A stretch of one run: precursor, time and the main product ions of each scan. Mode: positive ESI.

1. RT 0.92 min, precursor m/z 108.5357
87.0054 | 449; 95.0104 | 449; 96.0096 | 999

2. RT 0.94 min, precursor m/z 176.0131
84.9543 | 338; 97.0276 | 191; 106.9923 | 470; 130.9637 | 382; 134.9505 | 353; 140.9593 | 162; 150.0132 | 411; 158.0038 | 397; 159.0103 | 426; 166.9824 | 279; 170.9624 | 308; 171.0317 | 323; 176.0126 | 999

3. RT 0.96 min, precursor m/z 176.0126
106.9800 | 319; 121.0586 | 194; 125.0043 | 305; 130.9603 | 319; 132.0003 | 388; 147.0023 | 444; 147.0461 | 277; 156.0309 | 236; 156.9621 | 971; 157.9610 | 277; 157.9969 | 999; 169.9864 | 374; 176.0132 | 722

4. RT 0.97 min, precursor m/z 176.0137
84.9647 | 311; 92.8989 | 160; 106.9935 | 217; 120.9530 | 302; 122.9538 | 226; 126.9732 | 170; 130.9605 | 207; 134.9462 | 104; 140.9572 | 198; 143.0237 | 339; 146.9572 | 189; 149.0064 | 132; 150.0122 | 198; 156.9614 | 575; 158.0046 | 999; 158.9664 | 151; 163.0035 | 207; 166.9868 | 217; 170.9605 | 245; 173.9533 | 245

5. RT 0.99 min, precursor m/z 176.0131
84.9612 | 326; 91.0538 | 201; 106.9892 | 236; 138.9609 | 180; 152.9977 | 173; 157.9598 | 146; 158.0081 | 132; 158.9640 | 271; 159.9731 | 180; 170.9679 | 125; 176.0125 | 999

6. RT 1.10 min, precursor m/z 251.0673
119.0427 | 454; 133.9702 | 303; 147.0822 | 394; 151.9749 | 515; 152.9523 | 424; 170.9491 | 303; 201.0373 | 288; 205.0261 | 348; 206.8880 | 500; 216.8990 | 333; 216.9382 | 711; 216.9707 | 348; 227.0218 | 348; 234.9466 | 999; 239.9125 | 454; 239.9329 | 454; 247.0142 | 363

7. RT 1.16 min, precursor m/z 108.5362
87.0051 | 999; 94.9914 | 190; 96.0093 | 423; 105.0136 | 355

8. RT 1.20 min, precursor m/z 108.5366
86.0060 | 601; 87.0049 | 999; 96.0060 | 715

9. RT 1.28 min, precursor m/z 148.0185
78.9951 | 257; 102.9666 | 220; 119.0329 | 321; 119.0490 | 999; 125.0219 | 128; 128.9498 | 156; 130.0038 | 211; 130.0838 | 183; 132.0026 | 211; 133.9786 | 367; 135.9454 | 229; 136.0390 | 303; 136.9493 | 165; 145.0356 | 486

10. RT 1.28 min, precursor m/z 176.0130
84.9624 | 477; 106.9918 | 340; 119.0516 | 431; 152.9955 | 886; 158.0075 | 681; 158.9558 | 999; 159.0093 | 500; 170.0439 | 681; 176.0099 | 522

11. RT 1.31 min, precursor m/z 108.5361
87.0002 | 134; 89.5075 | 79; 96.0087 | 140; 97.4910 | 69; 97.5135 | 55; 98.5120 | 999

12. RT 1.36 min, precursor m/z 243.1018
115.0540 | 109; 121.0218 | 75; 131.0501 | 198; 131.9593 | 79; 134.0269 | 94; 136.9194 | 79; 137.0239 | 112; 143.0820 | 101; 144.0520 | 75; 149.0945 | 109; 155.0031 | 86; 165.0137 | 142; 170.0579 | 71; 175.0364 | 82; 176.0375 | 153; 179.0182 | 97; 179.0614 | 75; 186.1142 | 105; 187.0359 | 180; 187.0766 | 71; 188.0694 | 243; 189.0514 | 726; 194.0365 | 94; 196.0313 | 142; 197.0623 | 116; 200.0181 | 86; 202.0584 | 127; 202.9943 | 116; 213.0508 | 67; 215.0663 | 75; 227.0678 | 82; 228.0778 | 71; 232.0516 | 135; 237.0288 | 94; 243.1044 | 999

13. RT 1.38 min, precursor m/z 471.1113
83.0493 | 70; 85.0278 | 49; 125.0218 | 49; 137.0602 | 75; 175.1199 | 54; 184.0764 | 68; 188.0710 | 96; 201.1637 | 65; 203.0190 | 54; 219.0213 | 56; 223.0169 | 51; 229.0856 | 105; 234.9881 | 59; 244.0152 | 91; 250.9615 | 72; 264.0684 | 59; 285.9974 | 80; 287.0486 | 51; 288.0255 | 51; 300.0529 | 59; 317.0764 | 65; 322.8848 | 51; 339.0632 | 65; 343.0207 | 51; 343.0708 | 54; 351.0612 | 49; 359.0576 | 51; 366.0321 | 75; 373.0469 | 70; 374.0674 | 56; 399.3573 | 59; 407.0198 | 59; 436.0974 | 70; 438.1071 | 70; 469.0998 | 61; 471.1098 | 999

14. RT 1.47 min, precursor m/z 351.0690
98.0068 | 57; 110.0725 | 65; 114.0384 | 95; 126.0244 | 70; 127.0382 | 78; 130.0501 | 57; 147.0489 | 189; 147.0791 | 70; 148.0478 | 49; 149.0477 | 57; 150.9617 | 78; 172.0415 | 49; 174.9807 | 76; 175.0401 | 51; 179.0553 | 54; 181.0962 | 59; 185.0424 | 59; 185.0958 | 103; 195.0597 | 46; 206.0995 | 46; 207.1058 | 59; 230.0955 | 108; 239.0265 | 54; 249.1297 | 73; 275.0490 | 59; 284.1729 | 78; 289.0058 | 65; 292.0976 | 46; 300.9911 | 54; 303.1262 | 43; 313.1074 | 46; 324.0402 | 51; 327.0320 | 46; 332.1115 | 73; 349.1411 | 135; 351.0729 | 999

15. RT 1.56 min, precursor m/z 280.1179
90.9455 | 40; 99.0462 | 52; 104.0699 | 68; 135.1156 | 70; 147.0359 | 42; 158.0487 | 77; 162.9810 | 54; 163.0403 | 77; 174.0672 | 70; 175.0769 | 61; 175.1220 | 63; 176.0681 | 63; 177.0505 | 103; 185.0356 | 89; 190.0886 | 94; 192.0689 | 59; 200.0785 | 82; 202.9456 | 54; 218.9663 | 45; 220.0528 | 47; 221.0701 | 129; 222.0728 | 68; 226.0760 | 77; 231.0149 | 45; 236.0789 | 49; 237.0275 | 47; 245.2301 | 49; 251.0842 | 129; 252.9967 | 49; 254.9094 | 59; 255.9532 | 59; 257.0868 | 61; 261.0668 | 56; 265.9035 | 42; 266.9995 | 63; 280.1189 | 999

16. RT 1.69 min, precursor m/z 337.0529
105.0349 | 29; 110.9745 | 25; 133.0657 | 16; 149.1310 | 16; 152.9863 | 19; 158.9924 | 16; 181.0846 | 25; 185.0592 | 20; 191.1145 | 21; 201.0047 | 16; 210.9651 | 18; 215.0159 | 31; 217.0412 | 26; 237.0198 | 17; 252.1123 | 17; 253.1029 | 16; 254.1035 | 16; 258.0573 | 16; 258.1027 | 25; 259.0971 | 22; 263.0900 | 16; 265.8900 | 19; 273.0568 | 26; 276.9092 | 16; 293.1115 | 17; 295.9161 | 27; 308.9141 | 19; 312.9299 | 72; 313.9414 | 16; 317.1190 | 19; 317.9344 | 17; 324.9803 | 24; 325.0641 | 17; 328.0742 | 25; 335.1151 | 61; 337.0541 | 999

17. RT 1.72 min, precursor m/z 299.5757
85.0278 | 181; 87.0440 | 97; 105.0723 | 53; 119.0534 | 55; 124.9916 | 60; 127.0777 | 53; 128.9817 | 59; 131.0019 | 64; 133.0287 | 92; 146.9708 | 59; 152.0212 | 55; 170.0145 | 81; 176.0268 | 70; 178.0249 | 139; 185.0264 | 66; 193.0489 | 825; 194.0554 | 145; 194.9769 | 62; 198.9680 | 71; 206.0318 | 108; 207.0414 | 60; 207.9662 | 60; 231.0901 | 57; 237.0235 | 57; 242.9881 | 62; 251.9934 | 123; 270.0029 | 82; 279.0632 | 999; 279.1612 | 55; 280.0675 | 145; 288.0655 | 136; 289.0038 | 60; 289.0646 | 66; 291.0481 | 60; 291.0672 | 60; 297.0701 | 158

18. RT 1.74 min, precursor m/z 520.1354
85.0272 | 61; 87.0467 | 20; 124.9919 | 24; 129.0528 | 40; 133.0281 | 28; 178.0237 | 45; 193.0494 | 999; 194.0526 | 78; 195.0553 | 27; 201.0067 | 24; 215.0321 | 179; 219.0165 | 28; 233.0388 | 58; 237.0281 | 43; 242.0397 | 24; 267.0108 | 21; 270.0540 | 43; 279.0609 | 34; 285.0281 | 26; 309.0256 | 27; 327.0341 | 31; 331.0971 | 171; 339.0406 | 27; 342.0699 | 24; 353.0541 | 23; 355.1029 | 236; 356.1025 | 49; 363.0442 | 25; 377.0813 | 42; 424.1087 | 21; 483.0808 | 20; 501.1688 | 48; 520.1359 | 841

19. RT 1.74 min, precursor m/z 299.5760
117.0544 | 63; 129.0547 | 63; 133.0235 | 79; 147.0593 | 56; 161.0126 | 54; 175.0407 | 51; 176.0258 | 77; 184.0102 | 68; 188.0023 | 65; 189.0100 | 89; 193.0479 | 973; 194.0508 | 63; 197.0311 | 56; 206.0333 | 84; 207.0129 | 75; 220.9834 | 56; 223.9981 | 58; 224.9778 | 54; 235.9895 | 65; 237.0300 | 84; 266.9882 | 63; 269.9958 | 54; 270.0547 | 65; 270.9948 | 77; 271.0543 | 103; 279.0612 | 999; 279.1111 | 103; 280.0711 | 61; 285.0330 | 224; 288.0104 | 61; 288.0685 | 145; 289.0735 | 56; 291.0129 | 79; 292.9977 | 58; 293.9731 | 54; 297.0819 | 58

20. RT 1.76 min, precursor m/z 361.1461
84.0795 | 62; 85.0287 | 131; 91.0524 | 144; 109.0621 | 85; 165.0561 | 72; 167.0166 | 75; 170.9947 | 62; 177.0027 | 62; 185.0491 | 98; 186.1067 | 92; 191.0764 | 85; 192.0172 | 92; 193.0479 | 121; 194.0517 | 82; 199.0995 | 69; 200.0952 | 72; 215.0201 | 65; 227.1386 | 111; 239.0938 | 190; 250.8593 | 65; 256.8770 | 118; 258.7133 | 88; 274.8867 | 65; 278.0090 | 62; 279.0259 | 105; 289.8628 | 108; 299.9986 | 118; 315.1391 | 88; 318.0587 | 82; 329.8781 | 75; 334.9745 | 151; 342.2204 | 79; 344.2566 | 98; 345.2537 | 72; 359.1671 | 134; 361.1503 | 999

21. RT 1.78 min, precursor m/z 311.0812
105.0338 | 604; 106.0320 | 88; 110.9773 | 88; 121.0284 | 88; 131.0013 | 128; 143.0044 | 110; 153.0930 | 91; 160.1187 | 113; 161.0190 | 113; 177.0220 | 132; 193.0505 | 216; 202.9238 | 77; 203.0251 | 77; 206.0301 | 135; 215.0374 | 106; 229.1537 | 88; 232.0506 | 117; 236.9987 | 135; 237.0271 | 198; 251.0687 | 179; 260.0709 | 84; 261.0256 | 95; 263.0031 | 99; 263.0782 | 113; 269.0768 | 161; 270.0649 | 99; 279.0655 | 999; 280.9961 | 110; 281.0623 | 110; 288.0793 | 238; 289.0660 | 223; 294.9239 | 80; 297.0743 | 113; 309.0613 | 84; 309.1259 | 150; 311.0850 | 88

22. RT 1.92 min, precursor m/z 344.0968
85.0276 | 44; 92.0591 | 43; 116.0478 | 38; 119.0825 | 28; 132.0445 | 30; 134.0597 | 999; 138.0569 | 31; 160.0737 | 37; 164.0800 | 28; 172.0789 | 46; 187.0468 | 41; 189.0074 | 37; 202.0009 | 52; 212.9252 | 34; 221.0698 | 38; 221.1905 | 52; 223.0627 | 52; 229.9777 | 33; 243.1758 | 67; 244.0641 | 33; 245.0505 | 38; 246.9446 | 40; 248.0291 | 46; 259.0522 | 37; 262.8879 | 36; 263.1136 | 38; 265.0785 | 30; 272.0428 | 43; 288.0956 | 28; 296.0486 | 34; 297.0944 | 58; 303.0731 | 108; 307.1012 | 33; 311.0107 | 36; 328.0912 | 52; 344.0951 | 311

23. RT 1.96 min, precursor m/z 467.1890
121.0304 | 85; 127.0046 | 63; 134.0573 | 110; 144.0793 | 66; 153.1299 | 61; 155.0768 | 56; 176.0713 | 54; 200.0462 | 49; 208.0682 | 44; 209.0704 | 51; 218.9940 | 44; 234.0182 | 51; 241.2210 | 56; 242.9323 | 44; 245.0667 | 103; 268.0455 | 49; 272.0481 | 51; 287.1309 | 44; 289.0527 | 303; 302.1004 | 45; 304.9324 | 49; 309.0476 | 65; 334.8631 | 49; 339.0018 | 44; 343.1252 | 75; 353.0335 | 52; 357.0974 | 59; 361.7967 | 45; 370.9141 | 45; 371.0448 | 56; 386.9543 | 52; 407.9805 | 56; 408.8176 | 52; 426.3274 | 52; 459.1737 | 56; 467.1888 | 999

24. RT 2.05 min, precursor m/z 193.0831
123.1319 | 80; 135.0426 | 89; 151.1089 | 97; 153.9348 | 110; 163.0761 | 131; 169.1094 | 80; 171.0495 | 127; 174.0020 | 110; 175.1047 | 72; 177.0911 | 68; 183.9142 | 106; 188.9102 | 123; 188.9732 | 89; 191.0071 | 47; 193.0813 | 999

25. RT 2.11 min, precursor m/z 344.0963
91.0501 | 74; 109.0310 | 38; 116.0485 | 54; 132.0903 | 65; 134.0602 | 999; 135.0642 | 56; 136.0489 | 45; 148.1179 | 65; 158.9965 | 52; 161.1154 | 47; 163.0039 | 56; 175.0394 | 54; 179.0292 | 72; 180.0633 | 148; 187.0423 | 56; 190.0933 | 40; 195.0990 | 49; 200.8533 | 40; 213.0469 | 49; 217.0042 | 47; 217.0521 | 74; 226.9679 | 58; 242.8551 | 103; 247.0167 | 40; 248.9337 | 49; 253.0945 | 47; 266.1180 | 76; 279.0346 | 45; 302.8692 | 81; 303.0875 | 54; 306.0661 | 40; 322.0175 | 38; 322.1130 | 58; 326.0906 | 43; 326.1219 | 36; 336.1176 | 49

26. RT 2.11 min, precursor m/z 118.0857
76.9290 | 174; 90.9471 | 71; 118.0868 | 999

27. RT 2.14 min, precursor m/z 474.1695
109.0258 | 34; 122.0599 | 26; 126.0247 | 46; 127.0330 | 210; 143.0255 | 37; 144.0837 | 24; 151.0659 | 26; 170.0764 | 44; 177.0530 | 111; 185.0983 | 999; 186.0975 | 126; 187.0388 | 31; 187.1156 | 30; 188.1024 | 32; 197.0565 | 26; 203.0715 | 287; 204.0746 | 36; 218.0804 | 33; 223.0672 | 38; 226.0472 | 24; 229.0707 | 34; 230.0971 | 35; 232.0956 | 27; 276.9990 | 24; 280.0069 | 24; 291.8269 | 27; 355.9485 | 26; 371.1112 | 37; 391.8575 | 26; 430.1809 | 912; 431.1829 | 144; 449.9144 | 27; 451.1219 | 26; 459.1393 | 30; 472.1519 | 35; 474.1716 | 597

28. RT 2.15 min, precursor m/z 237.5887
84.9606 | 46; 102.9522 | 29; 124.0732 | 37; 126.0227 | 33; 127.0328 | 197; 128.0598 | 32; 132.9579 | 35; 141.0758 | 31; 143.0303 | 43; 144.0520 | 55; 147.0401 | 33; 156.0627 | 58; 161.1007 | 35; 169.0604 | 37; 174.9964 | 33; 175.0385 | 194; 176.0402 | 32; 178.0584 | 33; 183.0538 | 31; 184.9669 | 31; 185.0794 | 31; 186.1075 | 467; 187.0410 | 88; 193.0462 | 35; 201.9219 | 31; 202.9761 | 59; 203.0700 | 999; 204.0730 | 194; 205.0738 | 62; 214.0963 | 32; 215.0722 | 33; 224.0848 | 31; 227.0710 | 67; 230.0962 | 699; 231.0948 | 161; 236.0770 | 37

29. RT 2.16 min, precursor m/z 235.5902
87.0427 | 116; 98.9742 | 116; 121.0311 | 112; 126.0271 | 147; 127.0321 | 700; 130.0581 | 98; 147.0409 | 103; 152.0621 | 120; 155.0915 | 143; 166.0606 | 143; 171.0743 | 98; 173.1310 | 98; 175.0368 | 156; 175.1569 | 129; 176.0452 | 107; 177.0052 | 112; 181.0544 | 98; 182.0728 | 143; 183.0818 | 178; 185.0963 | 437; 186.1002 | 584; 187.0914 | 138; 201.1888 | 183; 203.0690 | 999; 206.0386 | 147; 211.0775 | 361; 213.0389 | 120; 213.9290 | 165; 214.9645 | 129; 216.9314 | 107; 222.0885 | 107; 224.0976 | 210; 225.0792 | 250; 227.0658 | 107; 229.0878 | 187; 230.0978 | 424

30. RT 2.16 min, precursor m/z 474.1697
126.0256 | 90; 127.0346 | 185; 165.0659 | 58; 177.0520 | 148; 185.0989 | 999; 186.1036 | 180; 189.1272 | 86; 203.0683 | 199; 204.1036 | 62; 205.0849 | 70; 207.1390 | 84; 209.0816 | 90; 219.0982 | 72; 222.8767 | 66; 224.0559 | 66; 225.1504 | 90; 227.1249 | 90; 230.0928 | 62; 231.0686 | 82; 235.1203 | 60; 237.1096 | 98; 243.0697 | 62; 261.0748 | 80; 280.1045 | 80; 377.8416 | 76; 381.0703 | 66; 382.6859 | 66; 407.8257 | 62; 428.9537 | 96; 429.1826 | 72; 430.1245 | 62; 430.1756 | 660; 431.1859 | 195; 432.1761 | 62; 438.1567 | 68; 474.1697 | 995

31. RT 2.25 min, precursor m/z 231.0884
112.9951 | 382; 116.0530 | 616; 116.9243 | 382; 135.0405 | 595; 137.0966 | 531; 143.0233 | 446; 143.0477 | 489; 158.9890 | 340; 159.0438 | 871; 161.0568 | 489; 168.9157 | 425; 170.0666 | 340; 175.0302 | 999; 176.0423 | 723; 181.0164 | 595; 184.0768 | 404; 185.0453 | 786; 187.0382 | 893; 200.0383 | 361; 201.1634 | 510; 202.0660 | 425; 202.1894 | 765; 206.0600 | 616; 208.0656 | 553; 212.0622 | 489; 215.0389 | 489; 231.0859 | 935

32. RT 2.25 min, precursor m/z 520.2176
95.0078 | 69; 95.0868 | 92; 105.0503 | 72; 121.0633 | 150; 135.1138 | 78; 152.1084 | 275; 162.9892 | 83; 166.0335 | 89; 175.0401 | 402; 176.0440 | 125; 192.0406 | 83; 195.1174 | 86; 195.1367 | 75; 201.1679 | 75; 203.0036 | 119; 207.0658 | 638; 207.1687 | 103; 208.0699 | 222; 213.0294 | 125; 237.1822 | 147; 249.0618 | 122; 270.2440 | 108; 276.1254 | 191; 328.0474 | 86; 350.8668 | 128; 353.1135 | 72; 371.0724 | 97; 372.0645 | 72; 390.7935 | 80; 429.1743 | 75; 429.6944 | 94; 453.9498 | 72; 463.0667 | 80; 467.2260 | 83; 508.0098 | 80; 520.2229 | 999

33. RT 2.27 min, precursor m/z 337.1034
93.0596 | 20; 121.0631 | 24; 127.0360 | 30; 147.9830 | 32; 156.9734 | 24; 162.0505 | 29; 184.0608 | 23; 185.0432 | 31; 198.9321 | 25; 207.0987 | 45; 210.9884 | 26; 218.0058 | 22; 229.0872 | 26; 231.0829 | 41; 246.0919 | 25; 249.0127 | 24; 253.0311 | 30; 257.0945 | 32; 271.0642 | 22; 276.9029 | 25; 276.9469 | 24; 277.9039 | 21; 280.3519 | 44; 282.1480 | 22; 287.0773 | 32; 288.0658 | 42; 294.9136 | 29; 296.0062 | 22; 298.1713 | 22; 308.0545 | 22; 311.0280 | 23; 312.9267 | 79; 321.8638 | 30; 335.0701 | 25; 335.1430 | 27; 337.1032 | 999

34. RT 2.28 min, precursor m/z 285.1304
98.9772 | 35; 109.0100 | 36; 130.0572 | 28; 137.0623 | 27; 149.1012 | 53; 158.9700 | 36; 162.1313 | 35; 163.1525 | 31; 185.0454 | 33; 202.0917 | 27; 220.0642 | 32; 226.0370 | 43; 227.0870 | 43; 227.9594 | 25; 233.0996 | 44; 234.9877 | 39; 240.9137 | 27; 243.0475 | 51; 244.9156 | 28; 244.9373 | 32; 247.0700 | 29; 254.0438 | 28; 255.0842 | 64; 257.0807 | 41; 258.0797 | 63; 260.9305 | 37; 262.9480 | 35; 264.9521 | 29; 265.2566 | 25; 266.7867 | 49; 268.0616 | 36; 268.1351 | 33; 269.0421 | 28; 273.9863 | 44; 275.0854 | 33; 285.1293 | 999

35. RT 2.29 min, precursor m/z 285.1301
109.9894 | 136; 113.0593 | 179; 137.0583 | 148; 144.0762 | 130; 164.0611 | 154; 170.0758 | 191; 185.0508 | 148; 187.0630 | 173; 196.1652 | 142; 197.0536 | 105; 198.0534 | 351; 203.0244 | 314; 204.0444 | 105; 207.0326 | 160; 215.0571 | 271; 223.0196 | 191; 224.0869 | 136; 227.0511 | 86; 236.0390 | 154; 239.0724 | 173; 239.9394 | 173; 242.0331 | 105; 242.9765 | 130; 243.0544 | 395; 244.0517 | 123; 244.9393 | 154; 246.9613 | 185; 252.9680 | 130; 257.0591 | 111; 258.0783 | 130; 258.1040 | 197; 261.7965 | 117; 262.9447 | 123; 263.9020 | 160; 272.0684 | 160; 285.1306 | 999

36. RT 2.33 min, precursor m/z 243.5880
83.0481 | 121; 105.0327 | 624; 119.0862 | 188; 123.0799 | 188; 131.0481 | 387; 136.0575 | 175; 141.0446 | 194; 143.0495 | 139; 152.0745 | 157; 159.0369 | 236; 162.0606 | 139; 171.0488 | 133; 173.0343 | 139; 173.0559 | 436; 175.0408 | 139; 177.0611 | 139; 179.1388 | 139; 181.0355 | 212; 189.0547 | 999; 190.0642 | 151; 200.0523 | 139; 201.0545 | 527; 201.0859 | 139; 202.0554 | 139; 202.9544 | 139; 203.0722 | 218; 211.0701 | 169; 212.0713 | 436; 214.0625 | 236; 215.0215 | 151; 219.0155 | 315; 221.0693 | 496; 222.0933 | 182; 224.0826 | 169; 231.0892 | 182; 242.0862 | 182

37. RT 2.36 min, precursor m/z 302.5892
82.0731 | 266; 85.0261 | 425; 99.0433 | 308; 101.0081 | 372; 105.0319 | 701; 116.9830 | 287; 145.0593 | 255; 154.0684 | 266; 158.9942 | 531; 161.0293 | 266; 173.0780 | 383; 185.0470 | 276; 189.0063 | 255; 194.0393 | 276; 201.1002 | 383; 202.0287 | 340; 219.0190 | 999; 224.1090 | 298; 225.1053 | 414; 226.9267 | 266; 233.0754 | 340; 234.0645 | 298; 237.0282 | 298; 251.0839 | 308; 256.1593 | 330; 263.9035 | 372; 266.0830 | 914; 270.2821 | 372; 278.0404 | 266; 279.0364 | 829; 280.0692 | 691; 281.7655 | 361; 284.0694 | 648; 290.0970 | 765; 293.1066 | 298; 298.0776 | 340

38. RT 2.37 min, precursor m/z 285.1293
123.0038 | 125; 123.0420 | 120; 131.0481 | 135; 169.0630 | 90; 178.0379 | 90; 179.0158 | 90; 187.1073 | 85; 188.0688 | 130; 190.0079 | 295; 201.0115 | 115; 208.0685 | 105; 211.0788 | 120; 212.1025 | 100; 214.0001 | 150; 216.9439 | 125; 220.0868 | 105; 227.0862 | 145; 230.8652 | 115; 233.0797 | 465; 238.0360 | 110; 239.1474 | 125; 242.0810 | 999; 243.0309 | 140; 245.0138 | 125; 251.0863 | 270; 261.0281 | 145; 262.9485 | 90; 263.0443 | 165; 264.1730 | 125; 264.9398 | 115; 266.0897 | 145; 275.0888 | 190; 281.9254 | 90; 283.0740 | 175; 283.1410 | 100; 285.1293 | 894

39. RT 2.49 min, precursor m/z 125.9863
84.9593 | 999; 99.0773 | 127; 102.8668 | 49; 102.9712 | 169; 125.9829 | 123

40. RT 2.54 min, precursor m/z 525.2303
97.0259 | 268; 109.0653 | 138; 213.0889 | 102; 269.0724 | 120; 289.0529 | 245; 294.7144 | 115; 311.1028 | 110; 325.1115 | 146; 329.0995 | 102; 337.1273 | 102; 341.1487 | 100; 393.1818 | 143; 397.2134 | 153; 436.1134 | 140; 439.1712 | 115; 441.1749 | 100; 450.6843 | 100; 451.1741 | 125; 460.1793 | 120; 462.1963 | 128; 462.6805 | 181; 469.1792 | 158; 471.1768 | 210; 471.6810 | 107; 477.1998 | 120; 483.1617 | 107; 490.2003 | 102; 496.2117 | 112; 499.1809 | 301; 501.1806 | 125; 508.1883 | 363; 508.6860 | 217; 517.1895 | 619; 517.6859 | 281; 522.1638 | 128; 525.2350 | 999

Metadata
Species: Citrus sinensis
Instrument: maXis 4G
Study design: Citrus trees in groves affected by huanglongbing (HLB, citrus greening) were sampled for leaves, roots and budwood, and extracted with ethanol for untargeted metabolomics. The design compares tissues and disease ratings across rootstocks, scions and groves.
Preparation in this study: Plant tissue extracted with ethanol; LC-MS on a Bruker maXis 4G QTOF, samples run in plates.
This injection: strain: Parson Brown; genotype: rootstock: Sour Orange; hlb disease rating: 3; material: Roots; health: Sick
Dataset: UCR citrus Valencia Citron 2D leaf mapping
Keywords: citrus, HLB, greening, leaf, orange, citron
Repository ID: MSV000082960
